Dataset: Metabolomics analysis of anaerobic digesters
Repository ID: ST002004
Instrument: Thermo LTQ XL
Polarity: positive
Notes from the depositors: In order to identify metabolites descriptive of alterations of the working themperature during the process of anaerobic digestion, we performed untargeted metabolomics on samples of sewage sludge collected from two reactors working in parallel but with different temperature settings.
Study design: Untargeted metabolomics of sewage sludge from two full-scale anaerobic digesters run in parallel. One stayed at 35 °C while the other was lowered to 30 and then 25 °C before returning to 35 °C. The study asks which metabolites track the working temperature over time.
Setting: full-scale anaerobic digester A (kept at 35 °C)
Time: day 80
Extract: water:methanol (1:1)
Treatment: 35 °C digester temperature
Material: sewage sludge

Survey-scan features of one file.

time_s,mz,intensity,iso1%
882,151.096,1.5e4,-
882,239.106,1.3e4,-
882,192.544,1.2e4,-
882,286.483,9.2e3,-
883,354.941,8.7e4,-
883,204.015,7.5e4,-
883,81.520,3.4e4,-
883,277.477,2.4e4,-
883,61.047,1.6e4,-
883,256.947,1.5e4,-
883,167.048,1.1e4,-
883,322.990,9.3e3,-
883,339.971,8.9e3,-
883,158.980,8.7e3,-
884,98.975,9.5e4,-
884,474.974,3.4e4,-
884,60.057,8.8e3,-
885,358.012,2.7e4,-
886,98.974,3.0e4,-
886,185.021,1.5e4,-
886,325.069,1.0e4,-
886,284.010,8.3e3,-
887,158.985,2.3e4,-
887,356.472,2.2e4,-
887,320.978,1.9e4,-
887,262.042,1.6e4,-
887,177.006,1.8e4,-
887,200.063,1.1e4,-
888,123.091,3.1e5,-
888,200.042,2.4e4,-
888,243.287,9.1e3,-
889,199.982,1.3e4,-
889,167.110,1.2e4,-
890,414.953,6.8e4,-
890,158.985,2.9e4,-
890,181.979,1.2e4,-
890,207.488,8.5e3,-
891,158.012,3.5e5,3
891,165.109,3.1e5,-
891,90.525,2.9e4,-
891,77.071,2.2e4,-
891,256.939,2.2e4,-
891,105.042,2.1e4,-
891,572.941,1.7e4,-
891,147.112,1.0e4,-
891,200.996,9.9e3,-
891,512.930,8.8e3,-
891,219.498,8.4e3,-
892,220.021,4.2e4,-
892,202.027,2.7e4,-
892,261.047,1.4e4,-
892,166.116,1.1e4,-
893,223.010,1.6e4,-
893,201.020,1.3e4,-
893,139.992,1.2e4,-
893,168.123,9.0e3,-
894,164.106,5.1e4,-
894,164.119,1.8e4,-
894,268.097,1.4e4,-
894,355.945,9.9e3,-
894,321.957,9.6e3,-
894,324.060,8.9e3,-
895,165.109,3.1e5,-
895,200.010,1.8e4,-
895,107.031,1.2e4,-
895,200.035,1.2e4,-
895,199.941,1.1e4,-
895,365.157,8.8e3,-
895,239.106,7.7e3,-
895,200.019,4.6e4,-
895,218.996,3.3e4,-
895,191.022,1.4e4,-
895,496.956,1.1e4,-
895,124.024,8.0e3,-
895,155.154,7.8e3,-
896,192.052,1.4e4,-
896,320.523,1.2e4,-
896,306.264,9.8e3,-
896,288.117,9.0e3,-
897,200.027,4.6e4,-
897,104.992,2.3e4,-
897,112.895,1.3e4,-
897,219.013,1.0e4,-
897,194.673,9.0e3,-
898,286.121,1.3e4,-
898,83.060,9.2e3,-
899,98.975,6.5e4,-
899,165.107,2.0e4,-
899,158.001,1.5e4,-
899,86.517,1.1e4,-
899,303.067,1.1e4,-
900,257.967,2.0e4,-
900,164.097,1.2e4,-
900,82.026,1.2e4,-
900,420.280,9.0e3,-
901,219.037,3.3e4,-
901,59.061,2.0e4,-
901,164.122,1.0e4,-
901,140.004,8.6e3,-
902,256.952,1.8e4,-
903,256.973,8.7e4,-
903,218.996,2.8e4,-
903,455.347,1.2e4,-
903,118.086,9.8e3,-
903,255.940,9.2e3,-
903,166.116,1.3e4,-
903,305.087,8.7e3,-
903,365.969,8.0e3,-
904,164.114,5.9e4,-
904,268.098,1.7e4,-
904,81.044,7.6e3,-
905,164.106,8.2e4,-
905,77.071,2.6e4,-
905,200.032,1.9e4,-
905,102.033,1.4e4,-
905,325.069,1.1e4,-
905,288.117,1.0e4,-
905,286.105,1.0e4,-
905,302.305,8.2e3,-
907,219.023,7.8e3,-
908,164.107,6.6e4,-
908,200.019,3.4e4,-
908,105.042,1.6e4,-
908,309.098,1.1e4,-
908,164.122,1.0e4,-
908,131.118,9.7e3,-
909,120.966,7.0e4,-
910,202.019,2.3e4,-
910,177.007,2.1e4,-
910,286.483,1.2e4,-
910,104.107,1.1e4,-
910,303.067,9.7e3,-
911,165.109,2.6e5,-
911,104.992,2.2e4,-
911,138.938,1.5e4,-
911,98.000,8.2e3,-
911,98.975,4.7e4,-
911,146.093,3.3e4,-
912,164.105,4.6e4,-
912,158.984,2.3e4,-
912,163.132,9.1e3,-
913,65.019,1.2e4,-
913,139.990,1.2e4,-
913,480.280,1.1e4,-
914,287.117,8.4e4,13
914,200.028,4.2e4,-
914,176.139,2.0e4,-
914,146.099,1.7e4,-
914,411.322,1.1e4,-
914,512.929,9.0e3,-
914,200.012,8.7e3,-
915,200.019,4.4e4,-
915,219.013,9.5e3,-
916,164.106,8.1e4,-
916,200.018,4.0e4,-
916,150.094,1.7e4,-
916,213.934,1.5e4,-
916,200.996,1.4e4,-
916,302.305,1.3e4,-
916,140.004,8.6e3,-
916,200.063,8.5e3,-
917,286.118,3.1e4,-
917,256.950,2.2e4,-
917,162.989,1.1e4,-
917,183.976,9.9e3,-
917,199.982,8.3e3,-
918,218.974,9.4e3,-
919,286.122,1.0e4,-
919,193.143,1.0e4,-
919,158.012,3.1e5,3
920,164.140,1.4e4,-
920,232.929,9.3e3,-
920,372.347,8.7e3,-
921,165.109,2.6e5,-
921,120.966,4.6e4,-
921,164.097,1.2e4,-
921,164.123,9.3e3,-
922,60.057,1.3e4,-
922,325.068,9.9e3,-
922,243.287,8.7e3,-
922,83.060,8.0e3,-
923,164.107,8.6e4,-
923,164.113,7.9e4,-
923,140.004,1.2e4,-
923,192.544,9.9e3,-
923,309.098,7.7e3,-
924,301.984,8.4e3,-
925,77.071,2.2e4,-
925,146.094,2.2e4,-
925,139.988,9.6e3,-
925,228.493,8.0e3,-
926,164.092,1.2e4,-
926,496.955,1.0e4,-
926,464.306,9.3e3,-
927,158.012,2.3e5,-
927,261.047,1.3e4,-
927,81.044,9.5e3,-
927,212.086,8.6e3,-
928,507.328,1.2e4,-
929,287.116,9.2e4,17
